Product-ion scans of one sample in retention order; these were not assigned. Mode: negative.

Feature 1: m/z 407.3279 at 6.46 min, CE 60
51.6030:24,64.6051:25,66.0435:26,92.3417:100,115.5247:22,116.5666:23,206.3465:29,217.0311:26,266.9651:28

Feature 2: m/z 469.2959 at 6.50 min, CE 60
61.9869:96,96.9979:81,237.1888:100,258.2049:83

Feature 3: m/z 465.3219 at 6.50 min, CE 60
65.0135:8,87.9387:10,96.9586:100,161.8473:10,169.1692:10,229.8931:10,311.2591:10,344.1702:10

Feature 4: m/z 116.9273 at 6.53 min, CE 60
92.3419:3,99.9244:100,100.9244:8,116.9273:14

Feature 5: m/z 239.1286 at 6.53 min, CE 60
76.9582:21,95.0488:58,95.9009:22,101.9234:88,116.9832:21,139.0385:100

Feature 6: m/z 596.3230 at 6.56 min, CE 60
115.1429:24,118.0282:100,124.1377:26,160.0392:45,297.0569:27,309.0531:25,326.0461:26,474.2091:33,484.3239:32

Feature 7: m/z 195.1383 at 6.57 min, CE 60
61.9869:100,103.9188:76,160.8410:23

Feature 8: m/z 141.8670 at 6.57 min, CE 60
53.0546:55,61.1909:55,66.3164:63,92.3430:84,117.1506:68,140.2910:65,141.8670:100

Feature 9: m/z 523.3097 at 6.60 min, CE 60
61.9868:7,78.9578:5,79.9559:100,80.9638:5,94.9180:4,95.9508:17,96.9587:41,202.8872:4,390.8224:4,404.8497:5

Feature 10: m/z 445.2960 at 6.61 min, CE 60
65.0693:73,138.0009:82,190.0251:100,243.8945:84

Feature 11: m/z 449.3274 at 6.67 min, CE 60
53.9550:86,56.9543:79,57.0331:100,61.0712:79,66.9332:87

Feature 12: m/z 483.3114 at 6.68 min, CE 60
61.9869:42,78.9576:100,96.9588:18,156.9083:10,193.9521:10,215.9202:10,256.8260:9,337.2171:9,395.2610:11

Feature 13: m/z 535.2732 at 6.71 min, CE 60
61.9868:11,79.9559:100,83.0489:31,95.9510:46,96.9586:95

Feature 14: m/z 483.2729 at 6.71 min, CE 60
56.9952:5,61.9869:37,78.9576:100,96.9586:10,247.9726:5,382.3300:5

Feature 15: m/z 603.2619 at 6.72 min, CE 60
61.9870:95,78.9707:84,110.0351:85,119.1160:89,124.0263:74,211.9562:87,315.2559:92,336.1688:83,366.9016:100,433.4366:97,586.5839:91

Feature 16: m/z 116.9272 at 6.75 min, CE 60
99.9245:100,100.9246:8,116.9271:14

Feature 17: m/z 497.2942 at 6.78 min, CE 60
65.9287:5,76.0087:5,79.9559:26,95.9510:10,96.9587:100,139.1505:5,201.1126:6

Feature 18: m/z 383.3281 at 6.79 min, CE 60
54.9248:38,79.9560:100,80.9671:47,86.0385:44

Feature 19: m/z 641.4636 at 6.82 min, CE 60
51.4126:23,52.0905:25,61.9869:59,71.4192:27,71.4284:28,92.3400:100,92.6533:30,107.9585:30,157.7583:38,278.4691:32,348.3138:37

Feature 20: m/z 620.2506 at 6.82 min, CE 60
51.0821:8,79.9559:100,83.0487:18,95.9508:25,96.9586:69,122.8924:13,127.8691:20,143.9514:12,523.5543:14,595.8285:12,605.8606:14

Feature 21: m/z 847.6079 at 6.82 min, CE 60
95.9928:69,117.9077:72,132.0463:100,157.1900:74,484.9801:89,496.9792:93

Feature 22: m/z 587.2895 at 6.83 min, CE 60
61.9869:86,115.9649:89,124.8912:100,173.0692:100

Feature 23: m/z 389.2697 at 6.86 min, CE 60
57.0331:51,69.0329:61,79.9562:53,112.0398:49,115.0666:53,335.6648:63,389.2679:100

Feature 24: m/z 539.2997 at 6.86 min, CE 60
61.9867:26,79.9557:33,96.9586:100,109.8937:17,263.2794:20,406.3544:19

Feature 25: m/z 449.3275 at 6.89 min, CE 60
55.6774:75,56.1117:65,92.3429:100,104.5239:67,114.1730:73,204.6058:72,409.3688:79

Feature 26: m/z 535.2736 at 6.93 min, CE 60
79.9559:100,80.9635:5,83.0488:26,95.9508:33,96.9587:37,163.0061:11,505.2250:5,535.2765:7

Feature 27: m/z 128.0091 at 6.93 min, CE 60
56.1956:52,61.4402:59,86.4761:58,92.3416:100,95.9660:56

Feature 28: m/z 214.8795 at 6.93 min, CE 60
61.9869:55,122.8929:100,144.0080:15

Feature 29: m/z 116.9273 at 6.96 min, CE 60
99.9244:100,100.9244:10,116.9271:15

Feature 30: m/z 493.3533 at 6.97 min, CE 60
99.9526:87,123.0496:82,150.8846:100,160.8895:82,163.0437:91,314.1214:92,326.9695:86,403.7258:95

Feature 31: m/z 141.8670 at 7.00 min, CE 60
62.9389:83,64.0714:75,82.9170:78,85.9423:91,91.0304:100,130.0294:89,141.8666:100

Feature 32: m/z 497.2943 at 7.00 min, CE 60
55.0040:4,57.9029:4,79.9557:16,95.9510:5,96.9588:100,101.8765:4,137.8862:4,149.0623:4,285.2428:5,307.2952:5

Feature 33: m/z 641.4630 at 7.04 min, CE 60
293.7731:85,442.4570:100,475.6690:95,524.7789:87

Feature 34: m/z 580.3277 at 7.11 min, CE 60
61.9868:9,83.0203:5,116.0492:100,131.0361:22,144.0441:46,146.0602:21,181.9862:6,335.9411:7

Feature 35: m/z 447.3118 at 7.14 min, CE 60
53.8802:25,57.0330:28,58.0925:28,61.2853:27,70.7137:29,84.8126:34,85.0643:44,92.3400:100,92.3455:63,111.1900:32

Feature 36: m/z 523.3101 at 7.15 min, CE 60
78.9573:2,79.9558:17,95.9510:3,96.9587:100

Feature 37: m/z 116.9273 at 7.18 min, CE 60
92.3432:2,99.9244:100,100.9244:10,116.9273:14

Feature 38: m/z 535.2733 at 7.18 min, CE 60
61.9869:46,79.9558:69,83.0484:6,95.9507:21,96.9586:100,163.0042:6,186.9386:7,401.2928:6,477.7300:7

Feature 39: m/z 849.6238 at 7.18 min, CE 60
69.0330:38,83.0488:34,142.8174:19,159.1330:17,186.1579:19,217.0239:17,243.0692:16,263.2453:18,267.9609:17,286.1549:18,345.2791:24,391.2883:27,457.3317:100

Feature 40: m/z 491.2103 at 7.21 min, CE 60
61.9869:3,79.9558:2,99.9244:94,100.9247:7,100.9321:11,115.9193:31,116.9272:100,117.9272:8,320.2730:2

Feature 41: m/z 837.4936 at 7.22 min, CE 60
74.9524:23,87.9236:23,103.9186:100,106.9426:14,243.8474:13,561.3490:13

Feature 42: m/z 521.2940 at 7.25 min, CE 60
79.9559:72,95.9509:11,96.9587:100,151.0059:17,491.2484:5,521.2945:6

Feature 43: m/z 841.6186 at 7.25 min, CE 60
73.0279:90,118.1120:65,309.6865:78,419.3137:100,434.9120:82,442.2987:68,671.8540:77

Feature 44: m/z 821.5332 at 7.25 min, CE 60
69.0330:100,262.9708:67,540.0186:75,583.6320:89

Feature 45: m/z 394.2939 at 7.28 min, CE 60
52.9331:14,57.0329:37,63.0389:17,69.0330:94,70.0365:40,79.9558:40,86.9000:16,96.9586:30,128.1570:18,306.3448:20,329.2777:26,345.2719:100,347.2837:30

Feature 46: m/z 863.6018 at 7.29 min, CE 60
73.0281:82,145.0260:88,362.9112:84,521.2755:100

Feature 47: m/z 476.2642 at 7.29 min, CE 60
61.9869:100,78.9576:2

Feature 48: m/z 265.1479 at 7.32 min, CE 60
79.9559:26,95.9508:3,96.9587:100,196.8926:3,246.2410:3,249.2547:2,251.9747:3,254.2663:3

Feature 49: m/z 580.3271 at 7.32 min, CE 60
60.9205:15,61.9868:81,86.0105:18,116.0493:100,144.0441:72,250.8181:17,261.7070:17,341.1603:18

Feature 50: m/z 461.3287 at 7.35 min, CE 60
54.9391:57,69.7884:50,69.8272:50,80.3768:61,92.3435:100,384.2670:72,443.3335:61

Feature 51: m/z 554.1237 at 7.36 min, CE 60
61.9868:87,93.9946:16,96.9585:28,162.8382:100

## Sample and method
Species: Rattus norvegicus
MS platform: Thermo Q Exactive Orbitrap
Time: 2 weeks
Health: CCl4-induced liver fibrosis
Treatment: Rhododendron molle extract
Material: feces
This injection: chromatography: Reversed phase; ACQUITY UPLC HSS T3 (100 x 2.1mm, 1.8um)
Title: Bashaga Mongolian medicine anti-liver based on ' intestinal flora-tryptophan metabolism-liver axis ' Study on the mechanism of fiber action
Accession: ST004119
